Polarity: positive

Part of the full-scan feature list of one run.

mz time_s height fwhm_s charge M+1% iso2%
362.009 33 6.7e3 5 - - -
402.017 33 5.5e3 3 - - -
368.990 33 4.9e3 2 - - -
302.135 33 3.2e3 2 - - -
287.980 33 3.1e3 2 - - -
226.961 33 1.5e4 3 - - -
324.059 33 1.1e4 2 - - -
124.039 33 6.9e3 1 - - -
192.159 33 5.2e3 2 - - -
387.005 33 4.5e3 3 - - -
260.043 33 4.0e3 2 - - -
229.046 33 3.4e3 3 - - -
237.027 33 2.3e4 2 - - -
113.963 33 2.2e4 251 1 7 -
170.012 33 2.1e4 3 - - -
201.007 33 1.8e4 2 - - -
110.974 33 1.3e4 3 - - -
278.054 33 1.3e4 2 - - -
234.028 33 9.8e3 4 - - -
236.070 33 8.8e3 2 - - -
173.010 33 5.4e3 3 - - -
459.011 33 3.5e3 2 - - -
408.980 33 3.1e3 2 - - -
110.009 34 1.8e4 9 - - -
139.018 34 8.0e3 7 - - -
154.990 34 7.7e3 168 - - -
154.034 34 5.1e3 3 - - -
145.048 34 2.1e4 2 - - -
346.997 34 1.4e4 2 - - -
144.101 34 7.9e3 3 - - -
393.001 34 6.0e3 3 - - -
158.504 34 5.0e3 3 - - -
167.510 34 4.7e3 4 - - -
441.109 34 3.8e3 2 - - -
377.027 34 3.5e3 3 - - -
302.968 34 8.5e3 3 - - -
134.116 34 1.1e4 3 - - -
96.044 34 4.3e3 2 - - -
331.069 35 3.6e3 3 - - -
265.023 35 1.9e4 4 - - -
324.045 35 7.7e3 2 - - -
368.022 35 3.0e3 4 - - -
233.059 35 1.2e4 3 - - -
444.009 35 1.1e4 3 1 13 -
173.522 35 1.1e4 3 1 7 -
653.121 35 7.9e3 2 1 24 -
291.063 35 4.9e3 4 - - -
290.079 35 3.8e3 3 - - -
401.059 35 3.6e3 1 - - -
691.064 35 3.1e3 2 1 47 25
482.075 36 2.2e4 2 1 16 7
193.002 36 1.6e4 4 - - -
205.020 36 1.5e4 3 - - -
272.967 36 1.4e4 3 - - -
357.036 36 1.2e4 2 1 17 -
328.533 36 1.2e4 2 2 35 -
117.518 36 7.9e3 3 - - -
295.063 36 7.8e3 3 - - -
137.889 36 7.5e3 2 - - -
347.036 36 7.3e3 1 - - -
156.018 36 6.2e3 2 2 15 -
311.031 36 5.5e3 2 - - -
120.019 36 4.8e3 3 - - -
216.017 36 4.3e3 3 - - -
260.516 36 3.8e3 3 - - -
670.076 36 3.7e3 3 - - -
108.513 36 3.6e3 2 - - -
320.543 36 3.5e3 2 1 34 -
269.519 36 3.1e3 2 - - -
110.034 36 2.2e4 2 - - -
237.989 36 1.2e4 3 - - -
374.025 36 8.6e3 3 - - -
408.998 36 8.5e3 3 1 14 -
222.007 36 7.1e3 3 - - -
670.070 36 4.0e3 3 - - -
126.523 36 3.2e3 3 - - -
499.029 36 6.7e3 3 1 18 -
239.009 37 4.6e3 3 - - -
347.023 37 9.5e3 3 - - -
213.014 38 6.4e3 4 - - -
362.997 38 3.4e3 3 - - -
128.951 38 1.4e4 336 - - -
404.015 38 8.7e3 4 - - -
422.027 38 8.3e3 10 - - -
317.978 38 3.9e3 12 - - -
258.943 38 6.5e3 8 - - -
229.155 39 8.2e3 3 - - -
220.023 39 4.4e3 5 - - -
290.019 39 3.1e3 3 - - -
150.076 40 5.9e3 3 - - -
282.119 40 1.7e4 3 - - -
405.207 40 6.3e3 3 - - -
202.515 40 3.5e3 4 - - -
208.062 40 5.6e3 3 - - -
288.962 40 3.9e3 3 - - -
130.050 41 1.1e4 4 - - -
298.044 41 4.2e3 5 - - -
278.020 41 4.2e3 4 - - -
370.050 41 3.9e3 4 - - -
125.515 41 3.3e3 3 - - -
154.041 41 1.6e4 3 - - -
223.029 41 9.1e3 4 2 17 -
250.025 41 6.2e3 2 - - -
296.029 41 6.1e3 3 - - -
269.529 41 5.5e3 3 - - -
290.135 41 3.8e3 4 - - -
158.154 41 3.2e3 3 - - -
255.003 41 6.5e3 7 - - -
320.945 41 3.9e3 4 - - -
241.153 42 8.6e3 3 - - -
227.065 43 6.6e3 6 1 11 -
215.092 44 7.0e3 134 - - -
255.942 45 5.8e3 10 1 11 -
165.047 45 3.1e3 8 - - -
257.975 46 6.5e3 10 - - -
298.044 47 4.6e3 3 - - -
130.016 47 3.6e3 11 - - -
206.047 47 3.5e3 7 - - -
118.122 48 6.5e3 18 - - -
258.130 48 4.2e3 9 - - -
172.998 48 3.7e3 17 - - -
218.980 48 3.6e3 12 - - -
298.039 49 4.5e3 10 - - -
255.000 49 3.6e3 2 - - -
412.980 49 5.0e3 6 - - -
397.003 49 3.1e3 6 - - -
181.025 49 8.1e3 4 - - -
380.994 49 5.6e3 7 - - -
313.051 50 1.2e4 6 1 23 18
180.539 50 4.1e3 7 - - -
386.046 50 3.7e3 9 - - -
171.534 50 1.5e4 6 - - -
364.063 50 9.8e3 10 - - -
388.067 50 5.1e3 6 - - -
264.051 50 5.0e3 5 - - -
210.019 50 4.6e3 6 - - -
405.058 50 4.2e3 5 - - -
162.529 50 7.5e3 6 - - -
347.038 50 6.2e3 3 - - -
251.084 50 4.4e3 4 - - -
196.987 50 4.0e3 6 - - -
402.010 50 3.6e3 10 - - -
346.019 51 7.1e3 6 - - -
192.007 51 4.5e3 6 - - -
401.049 51 1.0e4 2 - - -
269.160 51 3.5e3 3 - - -
216.017 51 1.2e4 3 - - -
156.980 51 6.1e3 3 - - -
198.007 51 4.6e3 4 - - -
464.095 51 7.0e3 3 1 22 -
95.049 52 2.0e4 4 1 6 -
338.054 52 4.8e3 3 - - -
121.064 52 4.6e3 4 - - -
91.054 52 1.6e4 4 1 8 -
283.024 52 8.5e3 5 - - -
317.997 52 6.2e3 5 1 17 -
241.156 52 4.2e3 4 - - -
349.983 52 4.2e3 4 - - -
250.154 53 3.3e3 3 - - -
255.000 53 3.3e3 2 - - -
324.076 54 3.5e3 3 - - -
236.070 54 1.3e4 20 - - -
247.048 55 9.7e3 3 - - -
272.960 55 9.3e3 2 - - -
331.000 55 6.4e3 3 - - -
173.029 55 9.7e3 3 1 21 -
202.038 55 9.3e3 3 - - -
389.042 55 3.2e3 2 1 29 -
86.096 55 1.1e4 3 1 7 -
240.972 55 4.7e3 4 - - -
331.994 55 3.7e3 4 - - -
205.995 55 3.2e3 3 - - -
216.053 56 1.4e4 3 - - -
132.101 56 1.4e4 3 - - -
279.092 56 6.8e3 77 - - -
211.056 56 5.7e3 6 - - -
270.131 57 1.1e4 5 - - -
274.961 57 3.3e3 2 - - -
130.017 58 3.7e3 3 - - -
176.037 58 2.2e4 3 1 7 -
257.975 58 8.6e3 4 - - -
233.112 58 7.6e3 3 - - -
347.148 60 1.2e4 3 1 20 -
275.090 60 1.0e4 4 - - -
300.005 60 7.9e3 4 1 14 -
234.065 60 7.6e3 4 - - -
292.083 60 4.8e3 4 - - -
268.020 60 3.6e3 2 - - -
301.141 61 1.1e4 2 - - -
319.152 61 8.2e3 3 - - -
432.237 61 7.4e3 3 1 21 -
470.185 61 6.6e3 3 1 34 -
200.076 61 6.0e3 4 - - -
359.041 61 5.5e3 5 - - -
399.110 61 5.2e3 3 - - -
360.180 61 4.9e3 3 1 21 -
229.087 61 4.8e3 4 - - -
232.026 61 3.8e3 3 - - -
364.138 61 3.7e3 2 - - -
170.064 61 5.1e3 6 - - -
